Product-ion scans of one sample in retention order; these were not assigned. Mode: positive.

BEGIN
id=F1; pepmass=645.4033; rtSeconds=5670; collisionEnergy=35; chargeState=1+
Product m/z|int
195.2177|0.14
267.2499|0.12
269.2935|0.42
297.3486|0.14
305.3627|0.10
307.0265|0.12
313.3497|0.11
323.2478|0.30
324.3383|0.13
339.2873|0.16
341.3421|0.42
342.4195|0.17
359.2140|0.38
360.2292|0.11
377.3451|0.13
395.3429|0.23
396.2288|0.12
397.3859|0.14
415.3364|0.50
416.2327|0.30
433.3360|0.84
434.2409|0.29
501.5327|0.14
592.6866|0.17
609.4263|0.78
610.5587|0.81
627.3788|1.00
628.4542|1.00
END

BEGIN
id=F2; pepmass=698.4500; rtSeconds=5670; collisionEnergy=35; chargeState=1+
Product m/z|int
308.0712|0.03
389.1483|0.07
451.5372|0.04
484.2773|0.05
489.5360|0.03
501.4988|0.67
502.4743|1.00
503.5129|0.75
566.7860|0.04
588.2664|0.03
622.2018|0.06
646.3386|0.61
647.4375|0.61
654.1198|0.04
664.6206|0.05
665.5195|0.04
681.4463|0.13
682.4836|0.14
683.4290|0.06
685.0112|0.03
END

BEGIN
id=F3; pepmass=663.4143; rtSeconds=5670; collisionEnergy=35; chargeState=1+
Product m/z|int
267.2737|0.08
309.2432|0.03
341.3547|0.05
397.3655|0.04
411.3411|0.06
496.5689|0.03
499.5125|0.05
501.4704|0.19
502.5446|0.09
519.5748|0.06
529.5158|0.15
530.5418|0.05
551.3519|0.36
552.3854|0.14
607.3578|1.00
608.4504|0.41
609.5109|0.04
610.5566|0.05
627.5978|0.12
628.5526|0.06
645.4748|0.39
646.5369|0.29
END

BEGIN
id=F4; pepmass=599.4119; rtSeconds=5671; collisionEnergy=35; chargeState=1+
Product m/z|int
197.1799|0.06
203.1285|0.04
209.1042|0.06
221.1985|0.24
233.1989|0.07
271.1968|0.04
299.2246|0.04
303.3748|0.04
345.0450|0.03
347.3504|0.04
353.3687|0.07
355.2142|0.05
359.4199|0.04
365.3400|0.08
369.4301|0.03
377.3719|0.05
387.3182|0.05
389.2908|0.03
391.3635|0.09
431.3627|0.10
441.3259|0.04
469.6617|0.03
479.3206|0.05
489.3907|0.05
507.4905|0.38
541.4095|0.06
563.5556|0.14
581.5055|1.00
END

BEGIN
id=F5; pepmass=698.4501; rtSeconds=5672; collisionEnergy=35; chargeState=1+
Product m/z|int
483.4575|0.06
501.4993|1.00
644.8750|0.04
645.5186|0.46
662.8576|0.04
663.4693|0.09
END

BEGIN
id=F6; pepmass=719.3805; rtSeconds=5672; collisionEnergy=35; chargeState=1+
Product m/z|int
387.1953|0.04
405.3290|0.10
423.2709|0.06
469.2804|0.29
507.3337|1.00
543.2156|0.03
543.8472|0.03
577.5262|0.08
581.7916|0.06
585.6551|0.03
619.3513|0.04
642.5436|0.03
700.6019|0.15
701.6570|0.16
709.3911|0.03
END

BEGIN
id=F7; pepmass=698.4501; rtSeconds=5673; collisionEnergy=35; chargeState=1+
Product m/z|int
221.8893|0.05
267.0367|0.05
307.2708|0.06
393.2386|0.07
408.3716|0.05
411.4822|0.05
430.9161|0.04
447.7234|0.04
480.5147|0.05
483.2959|0.06
485.4491|0.10
499.5296|0.04
501.4925|0.22
502.5909|0.66
503.4108|0.94
517.2557|0.05
535.0845|0.05
559.6663|0.06
626.2691|0.07
628.9834|0.06
629.6450|0.04
646.4677|0.11
647.4450|1.00
654.6658|0.10
663.4399|0.04
665.4316|0.24
672.5465|0.04
681.7253|0.13
END

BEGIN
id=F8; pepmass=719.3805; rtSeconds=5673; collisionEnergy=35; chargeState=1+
Product m/z|int
425.0247|0.03
469.2066|0.03
470.3936|0.05
471.3255|0.04
491.4973|0.19
507.4811|0.23
508.3948|0.39
509.2297|0.08
702.3392|0.08
703.4692|1.00
END

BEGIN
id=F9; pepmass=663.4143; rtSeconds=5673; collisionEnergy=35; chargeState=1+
Product m/z|int
267.2262|0.10
307.2303|0.07
341.3229|0.04
445.4894|0.03
501.5005|0.30
502.5491|0.05
519.5135|0.10
529.4807|0.21
530.5506|0.04
551.3760|0.44
552.2972|0.10
607.3688|1.00
608.4194|0.53
609.5397|0.04
627.4833|0.20
628.4637|0.09
645.4507|0.38
646.5020|0.29
END

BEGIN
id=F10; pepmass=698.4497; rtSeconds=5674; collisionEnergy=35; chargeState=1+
Product m/z|int
483.5120|0.08
501.4373|1.00
627.4978|0.04
645.4388|0.44
662.8051|0.04
663.4886|0.10
END

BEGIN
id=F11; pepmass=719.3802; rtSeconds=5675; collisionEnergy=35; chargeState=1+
Product m/z|int
375.3504|0.04
387.3831|0.04
405.2186|0.04
408.1258|0.04
423.1617|0.03
469.3029|0.44
507.3425|1.00
563.5704|0.03
577.8861|0.05
584.5311|0.04
673.7663|0.04
700.4891|0.24
701.4454|0.08
END

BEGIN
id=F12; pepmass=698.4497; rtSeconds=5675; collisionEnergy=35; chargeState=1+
Product m/z|int
483.4531|0.06
501.5273|1.00
627.4885|0.05
645.4211|0.48
663.3505|0.12
END

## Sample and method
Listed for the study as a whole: Petroselinum crispum, blank sample
Acquired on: LTQ-FT (Thermo Fisher Scientific)
Sample: cultivar: Paramount; organism: Petroselinum crispum; treatment: cultivation shelf grown, 34S labeled; tissue: shoot
Project: LC-MS analysis of parsley
